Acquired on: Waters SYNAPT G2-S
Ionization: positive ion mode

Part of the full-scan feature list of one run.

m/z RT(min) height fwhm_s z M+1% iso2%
357.1083 0.40 1.0e3 4 - - -
203.1432 0.40 1.0e3 9 - - -
307.1905 0.40 1.0e3 4 - - -
237.1110 0.40 1.0e3 8 - - -
210.0784 0.40 1.0e3 9 - - -
569.1533 0.40 9.8e2 5 - - -
325.2007 0.40 9.7e2 7 - - -
221.0709 0.40 9.7e2 7 - - -
163.0744 0.40 9.6e2 13 - - -
516.2430 0.40 9.0e2 6 - - -
462.9921 0.40 8.9e2 5 - - -
539.2186 0.40 8.6e2 4 - - -
209.9838 0.40 8.2e2 14 - - -
409.1762 0.40 8.0e2 10 - - -
92.9006 0.40 7.6e2 8 - - -
293.8448 0.40 7.0e2 5 - - -
387.1697 0.40 6.9e2 14 - - -
389.1478 0.40 6.8e2 8 - - -
167.9746 0.40 6.6e2 9 - - -
437.1934 0.41 1.9e4 9 1 27 5
401.1444 0.41 8.4e3 9 1 28 -
615.3378 0.41 6.7e3 7 1 36 22
338.3417 0.41 6.6e3 9 1 27 -
547.1840 0.41 5.2e3 9 1 39 -
471.1528 0.41 4.1e3 8 - - -
421.0537 0.41 3.4e3 10 1 24 39
333.1600 0.41 2.6e3 8 - - -
288.2893 0.41 2.5e3 7 - - -
177.0886 0.41 2.4e3 9 - - -
357.1450 0.41 2.2e3 9 - - -
323.2257 0.41 2.0e3 8 - - -
329.2429 0.41 1.8e3 9 - - -
379.7036 0.41 1.8e3 6 2 69 -
363.7963 0.41 1.7e3 9 - - -
341.8598 0.41 1.7e3 6 - - -
341.6884 0.41 1.5e3 9 - - -
455.2231 0.41 1.4e3 4 - - -
341.7442 0.41 1.4e3 7 - - -
363.6940 0.41 1.4e3 7 - - -
363.3923 0.41 1.2e3 13 - - -
